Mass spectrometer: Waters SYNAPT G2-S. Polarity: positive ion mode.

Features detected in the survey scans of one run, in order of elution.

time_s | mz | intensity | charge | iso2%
665 | 386.795 | 4.4e2 | - | -
665 | 329.262 | 6.8e2 | - | -
665 | 203.203 | 4.6e2 | - | -
665 | 368.224 | 4.4e2 | - | -
666 | 291.716 | 7.8e2 | - | -
666 | 334.755 | 5.7e2 | - | -
666 | 355.767 | 4.6e2 | - | -
666 | 209.148 | 4.1e2 | - | -
667 | 429.852 | 5.4e2 | - | -
667 | 363.779 | 5.2e2 | - | -
667 | 427.823 | 5.2e2 | - | -
667 | 366.729 | 4.1e2 | - | -
668 | 301.232 | 7.4e2 | - | -
668 | 342.260 | 5.2e2 | - | -
668 | 259.251 | 5.0e2 | - | -
669 | 313.236 | 7.0e2 | - | -
669 | 387.308 | 6.4e2 | - | -
669 | 301.228 | 5.2e2 | - | -
669 | 453.302 | 4.8e2 | - | -
669 | 136.010 | 7.5e2 | - | -
669 | 398.307 | 5.8e2 | 1 | -
669 | 363.186 | 5.7e2 | - | -
669 | 408.240 | 5.6e2 | - | -
669 | 237.058 | 4.4e2 | - | -
669 | 356.276 | 7.2e2 | - | -
669 | 267.764 | 7.1e2 | - | -
669 | 286.224 | 5.1e2 | - | -
669 | 428.326 | 4.6e2 | - | -
669 | 388.128 | 4.5e2 | - | -
670 | 386.292 | 8.0e2 | - | -
670 | 203.204 | 4.0e2 | - | -
670 | 132.014 | 4.0e2 | - | -
670 | 431.168 | 3.9e2 | - | -
672 | 376.788 | 6.9e2 | - | -
672 | 171.156 | 5.1e2 | - | -
672 | 363.265 | 5.0e2 | - | -
672 | 363.783 | 4.9e2 | - | -
672 | 472.368 | 4.4e2 | - | -
672 | 449.844 | 4.3e2 | - | -
672 | 295.231 | 4.0e2 | - | -
673 | 299.168 | 7.9e2 | - | -
673 | 259.251 | 7.1e2 | - | -
673 | 299.710 | 5.7e2 | - | -
673 | 408.834 | 4.6e2 | - | -
673 | 449.342 | 4.3e2 | - | -
673 | 364.768 | 3.8e2 | - | -
674 | 81.069 | 5.8e2 | - | -
674 | 325.183 | 5.6e2 | - | -
674 | 299.222 | 4.5e2 | - | -
674 | 202.085 | 3.8e2 | - | -
676 | 213.088 | 6.2e2 | - | -
676 | 343.204 | 5.8e2 | - | -
676 | 302.291 | 4.7e2 | - | -
676 | 362.355 | 4.5e2 | - | -
676 | 227.656 | 4.4e2 | - | -
676 | 171.144 | 4.2e2 | - | -
676 | 161.057 | 3.8e2 | - | -
677 | 426.256 | 7.8e2 | - | -
677 | 450.856 | 6.5e2 | - | -
677 | 300.909 | 7.9e2 | - | -
677 | 246.243 | 6.8e2 | - | -
677 | 156.145 | 6.6e2 | - | -
677 | 453.300 | 6.3e2 | - | -
677 | 493.389 | 5.8e2 | - | -
677 | 286.902 | 5.5e2 | - | -
677 | 341.745 | 5.1e2 | - | -
677 | 385.302 | 5.0e2 | - | -
677 | 323.595 | 4.1e2 | - | -
678 | 343.252 | 5.0e2 | - | -
678 | 467.280 | 4.9e2 | - | -
678 | 424.242 | 4.6e2 | - | -
678 | 292.218 | 4.6e2 | - | -
678 | 161.047 | 3.9e2 | - | -
679 | 300.573 | 7.7e2 | - | -
679 | 299.165 | 6.3e2 | - | -
679 | 319.318 | 5.0e2 | - | -
679 | 284.320 | 4.2e2 | - | -
679 | 386.248 | 3.8e2 | - | -
679 | 278.193 | 6.3e2 | - | -
679 | 224.724 | 5.1e2 | - | -
679 | 469.294 | 5.0e2 | - | -
679 | 320.225 | 3.8e2 | - | -
679 | 136.008 | 8.1e2 | - | -
679 | 381.201 | 7.7e2 | - | -
679 | 269.191 | 6.9e2 | - | -
679 | 301.232 | 6.1e2 | - | -
679 | 104.117 | 4.8e2 | - | -
679 | 419.826 | 4.8e2 | - | -
680 | 250.070 | 7.7e2 | - | -
680 | 213.091 | 7.2e2 | - | -
680 | 272.225 | 6.8e2 | 3 | -
680 | 280.223 | 5.8e2 | - | -
680 | 323.261 | 5.7e2 | - | -
680 | 111.090 | 4.7e2 | - | -
680 | 233.075 | 4.0e2 | - | -
681 | 214.149 | 6.3e2 | - | -
681 | 309.249 | 4.4e2 | - | -
681 | 313.737 | 3.8e2 | - | -
681 | 451.368 | 7.7e2 | - | -
681 | 289.284 | 7.4e2 | - | -
681 | 270.700 | 5.1e2 | - | -
681 | 230.175 | 4.6e2 | - | -
681 | 358.292 | 4.3e2 | - | -
681 | 362.357 | 6.7e2 | - | -
681 | 295.120 | 5.6e2 | - | -
681 | 238.018 | 5.0e2 | - | -
681 | 451.286 | 4.7e2 | - | -
681 | 377.204 | 4.5e2 | - | -
681 | 372.302 | 4.3e2 | - | -
681 | 426.249 | 4.0e2 | - | -
681 | 307.153 | 4.0e2 | - | -
681 | 366.192 | 3.8e2 | - | -
682 | 299.711 | 8.0e2 | - | -
682 | 599.444 | 5.4e2 | - | -
682 | 257.876 | 5.3e2 | - | -
682 | 355.764 | 5.2e2 | - | -
682 | 279.710 | 5.1e2 | - | -
682 | 202.083 | 4.8e2 | - | -
682 | 308.151 | 4.7e2 | - | -
682 | 514.369 | 4.3e2 | - | -
682 | 342.191 | 3.9e2 | - | -
682 | 512.332 | 3.9e2 | - | -
682 | 384.783 | 3.8e2 | - | -
682 | 453.299 | 3.8e2 | - | -
682 | 286.904 | 6.2e2 | - | -
682 | 216.211 | 5.7e2 | - | -
682 | 239.104 | 5.5e2 | - | -
682 | 342.261 | 4.7e2 | - | -
682 | 310.804 | 4.4e2 | - | -
683 | 428.057 | 5.7e2 | - | -
683 | 451.372 | 4.9e2 | - | -
683 | 347.169 | 4.1e2 | - | -
688 | 354.156 | 6.9e2 | - | -
690 | 315.932 | 6.4e2 | - | -
690 | 337.087 | 5.3e2 | - | -
690 | 343.958 | 5.1e2 | - | -
690 | 161.049 | 3.8e2 | - | -
690 | 286.899 | 3.8e2 | - | -
691 | 514.909 | 4.1e2 | - | -
691 | 387.315 | 4.7e2 | - | -
691 | 257.878 | 3.9e2 | - | -
691 | 408.827 | 6.8e2 | - | -
691 | 357.959 | 6.4e2 | 3 | -
691 | 453.306 | 3.8e2 | - | -
691 | 315.266 | 6.7e2 | - | -
691 | 428.285 | 4.0e2 | - | -
692 | 319.317 | 6.2e2 | - | -
692 | 493.393 | 6.0e2 | - | -
692 | 343.941 | 4.2e2 | - | -
692 | 376.786 | 3.8e2 | - | -
692 | 386.992 | 5.5e2 | - | -
692 | 372.646 | 4.8e2 | - | -
692 | 341.743 | 4.6e2 | - | -
692 | 269.188 | 3.8e2 | - | -
692 | 471.871 | 6.5e2 | 2 | -
692 | 430.350 | 5.8e2 | - | -
692 | 334.166 | 4.4e2 | - | -
694 | 209.147 | 4.8e2 | - | -
695 | 357.953 | 5.3e2 | - | -
695 | 385.796 | 6.9e2 | - | -
695 | 347.168 | 5.6e2 | - | -
696 | 263.098 | 6.7e2 | - | -
696 | 387.313 | 6.0e2 | - | -
696 | 312.229 | 5.8e2 | - | -
696 | 313.236 | 7.2e2 | - | -
696 | 329.596 | 4.7e2 | 3 | -
699 | 299.713 | 5.5e2 | - | -
699 | 236.171 | 4.4e2 | - | -
699 | 315.931 | 4.4e2 | - | -
699 | 214.150 | 4.3e2 | - | -
699 | 323.167 | 4.3e2 | - | -
699 | 218.644 | 3.8e2 | - | -
701 | 377.794 | 5.8e2 | - | -
701 | 246.245 | 5.6e2 | - | -
701 | 238.017 | 4.6e2 | - | -
701 | 233.075 | 4.2e2 | - | -
701 | 161.048 | 4.1e2 | - | -
701 | 429.103 | 4.0e2 | - | -
701 | 156.145 | 3.9e2 | - | -
702 | 364.772 | 4.1e2 | - | -
702 | 345.330 | 3.8e2 | - | -
702 | 406.305 | 6.9e2 | - | -
702 | 372.635 | 5.3e2 | - | -
702 | 205.635 | 5.3e2 | - | -
702 | 493.898 | 5.2e2 | - | -
702 | 410.266 | 4.9e2 | - | -
702 | 255.027 | 4.6e2 | - | -
702 | 334.752 | 3.8e2 | - | -
702 | 251.695 | 3.8e2 | - | -
702 | 407.320 | 6.0e2 | - | -
702 | 334.757 | 5.7e2 | - | -
702 | 290.709 | 5.5e2 | - | -
702 | 255.025 | 4.8e2 | - | -
702 | 366.293 | 4.0e2 | - | -
704 | 227.156 | 7.5e2 | - | -
704 | 291.716 | 7.3e2 | - | -
704 | 381.199 | 7.3e2 | - | -
704 | 71.049 | 6.3e2 | - | -
704 | 290.707 | 6.2e2 | - | -
704 | 453.301 | 5.0e2 | - | -
704 | 310.804 | 4.8e2 | - | -
704 | 428.285 | 4.2e2 | - | -
705 | 383.216 | 7.8e2 | - | -
705 | 205.638 | 5.4e2 | - | -
705 | 386.648 | 4.1e2 | 3 | -
706 | 173.171 | 6.8e2 | - | -
706 | 216.211 | 5.5e2 | - | -
706 | 398.305 | 4.4e2 | - | -
706 | 282.143 | 4.3e2 | - | -
706 | 449.344 | 3.9e2 | - | -
706 | 137.005 | 6.2e2 | - | -
706 | 428.290 | 6.2e2 | - | -
706 | 300.164 | 5.8e2 | - | -
706 | 408.246 | 5.3e2 | - | -
706 | 79.054 | 5.2e2 | - | -
706 | 333.321 | 5.1e2 | - | -
706 | 343.252 | 5.0e2 | - | -
706 | 343.205 | 4.6e2 | - | -
707 | 280.894 | 5.5e2 | - | -
707 | 286.228 | 4.8e2 | - | -
707 | 232.045 | 3.8e2 | - | -
709 | 237.058 | 4.0e2 | - | -
709 | 334.167 | 4.9e2 | - | -
709 | 214.087 | 4.8e2 | - | -
709 | 295.239 | 4.6e2 | - | -
709 | 219.007 | 6.5e2 | - | -
709 | 257.878 | 5.8e2 | - | -
709 | 471.329 | 5.5e2 | - | -
709 | 217.043 | 5.5e2 | - | -
709 | 426.259 | 5.4e2 | - | -
709 | 424.240 | 5.3e2 | - | -
709 | 325.183 | 5.1e2 | - | -
709 | 514.913 | 4.8e2 | - | -
709 | 92.999 | 4.8e2 | - | -
709 | 257.236 | 4.4e2 | - | -
709 | 385.302 | 4.3e2 | - | -
709 | 299.153 | 4.1e2 | - | -
709 | 472.372 | 4.0e2 | - | -
711 | 358.295 | 7.5e2 | - | -
711 | 472.888 | 6.3e2 | - | -
711 | 243.530 | 4.4e2 | - | -
711 | 272.557 | 4.3e2 | - | -
712 | 295.118 | 3.9e2 | - | -
713 | 279.709 | 5.4e2 | - | -
714 | 372.644 | 5.0e2 | - | -
714 | 330.279 | 5.1e2 | - | -
715 | 513.369 | 6.7e2 | - | -
715 | 291.718 | 5.4e2 | - | -
715 | 429.332 | 3.9e2 | - | -
716 | 410.256 | 5.1e2 | - | -
716 | 358.634 | 5.0e2 | - | -
716 | 337.610 | 3.9e2 | - | -
717 | 249.180 | 4.8e2 | - | -
719 | 344.288 | 7.7e2 | - | -
719 | 270.197 | 8.1e2 | - | -
719 | 322.752 | 5.2e2 | - | -
720 | 365.789 | 8.0e2 | - | -
720 | 286.572 | 6.2e2 | - | -
720 | 386.650 | 5.1e2 | - | -
721 | 386.989 | 5.0e2 | - | -
721 | 428.833 | 7.7e2 | - | -
721 | 238.018 | 4.8e2 | - | -
721 | 237.059 | 4.5e2 | - | -
721 | 301.584 | 5.6e2 | - | -
721 | 337.611 | 4.1e2 | - | -
722 | 493.906 | 5.9e2 | - | -
725 | 363.263 | 4.9e2 | - | -
727 | 430.350 | 6.5e2 | - | -
727 | 338.160 | 5.9e2 | - | -
727 | 300.575 | 3.9e2 | - | -
729 | 387.311 | 5.6e2 | - | -
729 | 356.274 | 4.7e2 | 1 | -
729 | 372.651 | 4.4e2 | - | -
730 | 372.647 | 6.3e2 | - | -
730 | 257.127 | 4.3e2 | - | -
730 | 355.269 | 4.0e2 | - | -
730 | 161.048 | 4.0e2 | - | -
730 | 343.205 | 3.9e2 | - | -
730 | 286.902 | 7.2e2 | - | -
730 | 472.888 | 6.3e2 | - | -
730 | 205.636 | 5.5e2 | - | -
730 | 358.639 | 5.1e2 | - | -
730 | 290.709 | 4.5e2 | - | -
730 | 343.944 | 4.0e2 | - | -
730 | 278.195 | 3.8e2 | - | -
731 | 334.757 | 5.1e2 | - | -
731 | 209.146 | 4.1e2 | - | -
731 | 344.623 | 5.7e2 | - | -
731 | 269.190 | 3.8e2 | - | -
732 | 173.171 | 5.8e2 | - | -
732 | 259.251 | 5.3e2 | - | -
732 | 358.969 | 5.3e2 | - | -
732 | 344.273 | 4.2e2 | - | -
732 | 387.328 | 4.1e2 | - | -
732 | 329.265 | 7.0e2 | - | -
732 | 313.238 | 6.4e2 | - | -
732 | 394.991 | 4.2e2 | - | -
732 | 257.878 | 3.9e2 | - | -
733 | 300.572 | 5.0e2 | - | -
733 | 406.231 | 4.7e2 | - | -
733 | 427.824 | 3.9e2 | - | -
735 | 384.784 | 4.0e2 | - | -
735 | 431.168 | 3.8e2 | - | -
735 | 513.369 | 5.8e2 | - | -
735 | 279.709 | 5.1e2 | - | -
735 | 258.188 | 4.8e2 | - | -
735 | 298.139 | 4.6e2 | - | -
735 | 301.226 | 4.3e2 | - | -
735 | 308.152 | 3.8e2 | - | -
735 | 333.748 | 7.4e2 | - | -
735 | 381.199 | 7.1e2 | - | -
735 | 238.017 | 6.9e2 | - | -
735 | 299.716 | 6.7e2 | - | -
735 | 514.370 | 4.4e2 | - | -
735 | 494.407 | 3.9e2 | - | -
738 | 386.651 | 7.0e2 | - | -
738 | 251.065 | 6.7e2 | - | -
738 | 471.871 | 5.5e2 | - | -
738 | 334.166 | 5.0e2 | - | -
740 | 262.053 | 7.8e2 | - | -
740 | 472.391 | 7.0e2 | - | -
740 | 372.304 | 6.5e2 | - | -
740 | 322.752 | 5.3e2 | - | -
740 | 333.321 | 5.0e2 | - | -
740 | 213.090 | 6.2e2 | - | -
740 | 313.236 | 6.0e2 | - | -
741 | 218.643 | 4.8e2 | - | -
741 | 373.312 | 4.5e2 | - | -
741 | 343.616 | 4.0e2 | - | -
742 | 161.049 | 6.2e2 | - | -
742 | 230.175 | 4.3e2 | - | -
742 | 217.659 | 3.8e2 | - | -
743 | 150.109 | 4.6e2 | - | -
743 | 401.000 | 6.4e2 | - | -
743 | 278.193 | 4.5e2 | - | -
743 | 239.106 | 4.3e2 | - | -
743 | 187.137 | 3.8e2 | - | -
743 | 329.265 | 5.4e2 | - | -
743 | 356.276 | 4.8e2 | - | -
743 | 387.331 | 3.9e2 | - | -
743 | 320.226 | 3.8e2 | - | -
745 | 372.986 | 5.0e2 | - | -
745 | 343.945 | 3.8e2 | - | -
746 | 233.237 | 6.9e2 | - | -
746 | 365.793 | 4.4e2 | - | -
746 | 599.446 | 4.1e2 | - | -
747 | 257.874 | 4.4e2 | - | -
747 | 394.990 | 7.2e2 | - | -
747 | 219.007 | 6.3e2 | - | -
747 | 398.308 | 5.2e2 | - | -
747 | 355.268 | 5.0e2 | - | -
747 | 429.106 | 4.8e2 | - | -
747 | 426.251 | 4.8e2 | - | -
747 | 280.110 | 4.6e2 | - | -
747 | 233.007 | 4.3e2 | - | -
747 | 385.246 | 3.8e2 | - | -
747 | 410.261 | 7.4e2 | - | -
747 | 236.169 | 6.9e2 | - | -
747 | 137.004 | 6.7e2 | - | -
747 | 372.638 | 6.4e2 | - | -
747 | 302.290 | 5.7e2 | - | -
747 | 386.655 | 5.7e2 | - | -
747 | 415.680 | 5.5e2 | - | -
747 | 426.256 | 4.8e2 | - | -
747 | 282.143 | 4.8e2 | - | -
747 | 511.067 | 4.0e2 | - | -
747 | 323.168 | 3.9e2 | - | -
748 | 358.293 | 7.0e2 | - | -
748 | 556.407 | 6.3e2 | - | -
748 | 515.427 | 5.6e2 | - | -
748 | 171.156 | 4.3e2 | - | -
748 | 338.161 | 7.8e2 | - | -
748 | 71.049 | 7.5e2 | - | -
748 | 386.994 | 6.4e2 | - | -
748 | 272.557 | 5.6e2 | - | -
748 | 301.585 | 5.4e2 | - | -
748 | 383.215 | 5.4e2 | - | -
748 | 428.288 | 5.2e2 | - | -
748 | 424.240 | 4.7e2 | - | -
748 | 310.804 | 3.8e2 | - | -
748 | 428.061 | 5.6e2 | - | -
748 | 132.015 | 4.5e2 | - | -
748 | 364.177 | 4.5e2 | - | -
748 | 319.316 | 4.2e2 | - | -
752 | 286.905 | 7.6e2 | - | -
752 | 147.044 | 6.5e2 | - | -
752 | 387.327 | 5.1e2 | - | -
752 | 471.331 | 3.8e2 | - | -
753 | 344.624 | 5.6e2 | - | -
753 | 315.931 | 4.2e2 | - | -
753 | 295.239 | 4.1e2 | - | -
753 | 166.107 | 4.0e2 | - | -
753 | 196.139 | 3.9e2 | - | -
755 | 385.795 | 7.5e2 | - | -
755 | 364.277 | 6.7e2 | - | -
757 | 311.034 | 5.9e2 | - | -
757 | 388.129 | 4.9e2 | - | -
757 | 238.017 | 4.2e2 | - | -
757 | 415.343 | 4.1e2 | - | -
757 | 240.163 | 6.2e2 | - | -
